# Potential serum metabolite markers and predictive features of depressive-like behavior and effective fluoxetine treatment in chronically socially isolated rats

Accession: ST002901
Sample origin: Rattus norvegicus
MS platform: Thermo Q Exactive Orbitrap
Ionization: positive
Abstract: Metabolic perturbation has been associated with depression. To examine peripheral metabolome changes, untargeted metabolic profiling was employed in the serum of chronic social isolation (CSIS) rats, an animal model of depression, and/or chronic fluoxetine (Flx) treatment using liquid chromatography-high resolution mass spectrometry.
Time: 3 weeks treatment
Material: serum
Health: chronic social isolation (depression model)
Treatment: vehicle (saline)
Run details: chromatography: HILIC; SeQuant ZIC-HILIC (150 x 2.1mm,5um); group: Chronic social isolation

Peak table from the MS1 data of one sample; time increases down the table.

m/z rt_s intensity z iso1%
280.138 625 1.6e5 - -
204.123 625 1.5e5 - -
522.354 625 1.5e5 - -
562.326 625 1.2e5 1 37
212.095 625 7.6e4 - -
302.987 625 6.0e4 - -
114.055 625 5.5e4 - -
275.943 625 4.2e4 - -
114.893 628 8.0e5 - -
196.073 628 6.2e5 - -
134.081 628 4.5e5 - -
233.078 628 2.6e5 - -
146.117 628 1.5e5 - -
116.891 628 1.4e5 - -
198.854 628 1.1e5 - -
139.914 628 6.3e4 - -
128.107 628 5.6e4 - -
158.096 628 4.7e4 - -
144.081 628 3.7e4 - -
289.140 628 3.7e4 - -
192.101 628 3.5e4 - -
196.857 631 2.3e5 - -
366.777 631 1.5e5 - -
83.040 631 5.2e4 - -
280.818 635 8.1e5 - -
83.063 635 6.6e5 - -
282.815 635 5.7e5 - -
448.740 635 3.5e5 - -
532.702 635 3.1e5 - -
122.919 635 3.0e5 - -
534.699 635 2.7e5 - -
450.738 635 2.6e5 - -
80.987 635 2.5e5 - -
364.779 635 2.4e5 - -
388.823 635 2.0e5 - -
616.662 635 1.9e5 - -
618.660 635 1.5e5 - -
700.624 635 1.4e5 - -
164.935 635 1.3e5 - -
284.813 635 1.3e5 - -
79.993 635 1.2e5 - -
206.873 635 1.2e5 - -
296.917 635 1.1e5 - -
259.092 635 1.0e5 - -
168.949 635 1.0e5 - -
418.834 635 1.0e5 - -
784.584 635 9.4e4 - -
464.839 635 9.3e4 - -
250.911 635 8.8e4 - -
79.995 635 8.4e4 - -
786.583 635 7.5e4 - -
704.619 635 7.5e4 - -
694.678 635 7.3e4 - -
352.815 635 7.2e4 - -
548.800 635 6.8e4 - -
620.658 635 6.7e4 - -
452.735 635 5.9e4 - -
222.899 635 5.8e4 - -
122.916 635 5.7e4 - -
336.871 635 5.1e4 - -
268.854 635 3.9e4 - -
672.715 635 3.6e4 - -
182.945 635 3.2e4 - -
696.677 635 2.7e4 - -
796.611 638 1.5e6 - -
294.842 638 1.4e6 - -
80.993 638 1.2e6 - -
546.727 638 1.0e6 - -
878.574 638 1.0e6 1 27
462.765 638 8.4e5 - -
166.950 638 7.6e5 - -
630.688 638 6.6e5 - -
714.649 638 5.6e5 - -
304.862 638 5.5e5 - -
212.956 638 5.5e5 - -
798.610 638 5.0e5 - -
210.882 638 4.8e5 - -
378.803 638 4.3e5 - -
220.901 638 4.0e5 - -
126.920 638 3.8e5 - -
274.873 638 3.5e5 - -
472.784 638 3.4e5 - -
882.571 638 3.2e5 - -
136.940 638 3.2e5 - -
556.745 638 3.2e5 - -
334.873 638 2.1e5 - -
190.912 638 2.0e5 - -
442.795 638 1.9e5 - -
121.016 638 1.7e5 - -
640.707 638 1.6e5 - -
526.757 638 1.5e5 - -
380.878 638 1.4e5 - -
358.833 638 1.4e5 - -
72.710 638 1.3e5 - -
702.621 638 1.3e5 - -
610.717 638 1.2e5 - -
502.795 638 1.2e5 - -
586.757 638 1.1e5 - -
536.697 638 1.1e5 - -
214.954 638 8.7e4 - -
276.871 638 8.5e4 - -
670.717 638 7.4e4 - -
504.793 638 7.0e4 - -
588.754 638 6.8e4 - -
528.754 638 6.1e4 - -
444.793 638 5.6e4 - -
256.299 638 5.4e4 - -
126.927 638 5.1e4 - -
368.774 638 4.9e4 - -
277.104 638 4.7e4 - -
360.832 638 3.8e4 - -
247.094 638 3.8e4 - -
127.050 642 7.0e5 - -
163.097 642 3.8e5 - -
140.082 642 1.6e5 - -
106.950 642 1.1e5 - -
241.082 642 3.5e4 - -
141.102 642 2.8e4 - -
79.981 642 2.5e4 - -
62.060 645 5.2e5 - -
146.081 645 2.3e5 - -
158.117 648 1.1e6 - -
144.982 648 8.2e5 - -
88.076 648 4.9e5 - -
207.057 648 4.1e5 - -
61.040 648 3.9e5 - -
146.980 648 3.9e5 - -
125.015 648 3.7e5 - -
166.041 648 3.2e5 - -
138.055 648 3.2e5 - -
86.060 648 2.9e5 - -
60.056 648 2.9e5 - -
245.149 648 2.9e5 - -
148.097 648 2.0e5 - -
83.064 648 1.8e5 - -
220.088 648 1.4e5 - -
168.038 648 1.3e5 - -
225.086 648 8.7e4 - -
96.044 648 8.1e4 - -
83.081 648 6.0e4 - -
97.039 648 4.0e4 - -
442.170 651 1.1e6 - -
102.091 651 6.3e5 - -
166.086 651 4.1e5 - -
760.925 651 2.9e5 - -
66.034 651 1.4e5 - -
114.091 651 1.1e5 - -
162.142 655 5.7e5 - -
426.216 655 5.3e5 - -
171.149 655 3.0e5 - -
209.054 655 1.9e5 - -
152.070 655 1.5e5 - -
79.042 655 9.6e4 - -
64.016 658 1.0e6 - -
182.985 658 7.4e5 - -
84.057 658 6.1e5 - -
90.055 658 5.9e5 - -
144.065 658 5.5e5 - -
60.081 658 5.2e5 - -
85.028 658 4.6e5 - -
134.081 658 4.2e5 - -
226.080 658 2.4e5 - -
100.111 658 1.8e5 - -
60.080 658 1.5e5 - -
127.012 658 1.4e5 - -
81.046 658 1.3e5 - -
81.047 658 1.2e5 - -
61.029 658 1.0e5 - -
76.076 658 7.1e4 - -
162.125 661 1.3e6 - -
104.107 661 1.2e6 - -
130.159 661 5.4e5 - -
154.990 661 2.7e5 - -
194.117 661 2.6e5 - -
138.995 661 2.5e5 - -
96.064 661 2.2e5 - -
544.338 661 2.0e5 - -
83.068 661 1.0e5 - -
83.069 661 7.0e4 - -
241.154 664 8.5e5 - -
83.063 664 4.7e5 - -
140.068 668 9.0e5 - -
226.942 671 1.6e6 - -
176.029 671 1.5e6 - -
104.992 671 1.4e6 - -
171.981 671 1.4e6 - -
784.864 671 1.4e6 - -
132.065 671 7.4e5 - -
70.540 671 6.2e5 - -
845.844 671 5.6e5 - -
92.981 671 5.3e5 - -
216.922 671 5.2e5 - -
82.026 671 4.6e5 - -
840.840 671 4.2e5 - -
146.019 671 3.1e5 - -
338.964 671 3.1e5 - -
64.020 671 2.9e5 - -
80.948 671 2.6e5 - -
669.871 671 2.4e5 - -
90.730 671 2.2e5 - -
